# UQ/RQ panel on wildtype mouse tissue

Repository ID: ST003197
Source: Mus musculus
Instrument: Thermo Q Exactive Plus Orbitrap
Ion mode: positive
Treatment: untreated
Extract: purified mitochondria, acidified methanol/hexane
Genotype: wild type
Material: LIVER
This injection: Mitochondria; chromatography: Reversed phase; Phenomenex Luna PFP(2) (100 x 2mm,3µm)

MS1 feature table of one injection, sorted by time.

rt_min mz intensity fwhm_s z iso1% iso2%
1.81 854.553 2.8e4 1 - - -
1.82 860.525 2.1e4 5 - - -
1.82 778.565 3.1e4 6 1 37 -
1.82 870.491 2.0e4 3 - - -
1.83 876.547 3.5e4 1 - - -
1.83 600.507 2.6e4 14 - - -
1.83 788.622 2.4e4 12 - - -
1.83 858.515 3.6e4 4 - - -
1.83 828.526 3.4e4 1 - - -
1.83 768.932 2.2e4 8 - - -
1.84 681.485 3.6e4 5 - - -
1.85 854.572 2.9e4 10 - - -
1.85 788.641 2.7e4 2 - - -
1.85 758.235 2.7e4 4 - - -
1.86 902.594 2.3e4 2 - - -
1.86 744.451 2.3e4 3 - - -
1.86 902.580 2.7e4 3 - - -
1.86 870.470 2.1e4 1 - - -
1.86 877.560 2.2e4 6 - - -
1.87 878.580 2.4e4 2 - - -
1.88 787.610 2.0e4 3 - - -
1.88 788.621 2.7e4 7 - - -
1.88 620.436 2.9e4 78 1 41 -
1.89 623.503 2.5e4 48 - - -
1.89 784.576 6.8e4 2 - - -
1.90 659.482 2.1e4 4 - - -
1.90 874.483 2.1e4 2 - - -
1.91 854.562 2.5e4 2 - - -
1.91 902.597 2.4e4 2 - - -
1.92 784.595 6.5e4 2 - - -
1.93 758.223 2.9e4 18 - - -
1.93 785.597 2.4e4 3 - - -
1.93 860.535 2.3e4 5 - - -
1.93 878.568 2.1e4 2 - - -
1.93 637.471 2.0e4 3 - - -
1.93 784.576 7.2e4 1 - - -
1.94 902.577 2.4e4 1 - - -
1.94 600.500 2.3e4 1 - - -
1.94 931.532 2.1e4 2 - - -
1.95 758.232 2.8e4 2 - - -
1.96 787.617 2.2e4 2 - - -
1.96 860.526 1.8e4 2 - - -
1.97 654.553 2.3e4 39 - - -
1.98 874.500 2.2e4 4 - - -
1.99 929.780 1.9e4 7 - - -
2.00 858.518 2.8e4 2 - - -
2.00 615.457 2.4e4 3 - - -
2.00 788.640 3.0e4 1 - - -
2.00 784.594 7.8e4 4 - - -
2.02 769.333 3.1e4 1 - - -
2.02 758.224 2.8e4 2 - - -
2.02 877.568 2.3e4 6 - - -
2.02 874.500 1.8e4 10 - - -
2.03 860.528 1.9e4 3 - - -
2.03 758.233 2.6e4 5 - - -
2.03 858.507 2.4e4 1 - - -
2.03 778.570 3.4e4 1 - - -
2.03 834.586 2.0e4 2 - - -
2.04 877.572 2.2e4 1 - - -
2.04 878.581 2.5e4 6 - - -
2.05 858.519 2.4e4 1 - - -
2.05 902.577 2.6e4 3 - - -
2.05 869.477 2.3e4 1 - - -
2.05 853.519 3.0e4 27 - - -
2.06 931.522 2.1e4 3 - - -
2.06 902.596 2.7e4 1 - - -
2.06 758.224 2.8e4 3 - - -
2.07 877.563 2.4e4 5 - - -
2.09 869.477 2.2e4 4 1 75 -
2.09 788.620 2.6e4 2 - - -
2.10 929.757 2.0e4 1 - - -
2.10 834.590 1.9e4 2 - - -
2.11 820.593 2.8e4 35 - - -
2.12 900.749 2.0e4 5 - - -
2.13 902.577 2.9e4 9 - - -
2.13 838.528 2.7e4 7 - - -
2.13 788.620 2.9e4 2 - - -
2.13 877.573 2.5e4 4 - - -
2.14 758.223 2.8e4 5 1 71 -
2.15 856.540 2.7e4 2 - - -
2.15 820.587 2.7e4 2 - - -
2.15 758.233 2.9e4 6 1 68 -
2.15 789.636 1.8e4 2 - - -
2.16 769.333 2.7e4 1 - - -
2.16 928.778 4.1e4 31 - - -
2.16 788.642 3.3e4 1 - - -
2.16 665.462 2.6e4 69 - - -
2.16 834.592 2.6e4 2 - - -
2.16 681.482 2.4e4 14 - - -
2.16 931.512 2.1e4 2 - - -
2.16 860.543 2.0e4 2 - - -
2.17 829.550 3.9e4 5 - - -
2.17 878.578 2.1e4 7 - - -
2.17 929.760 2.3e4 6 - - -
2.17 779.564 1.8e4 12 - - -
2.17 861.545 1.8e4 6 - - -
2.18 828.546 7.3e4 7 - - -
2.18 854.574 4.1e4 9 1 47 -
2.18 667.502 3.8e4 3 1 56 -
2.18 802.543 3.4e4 6 - - -
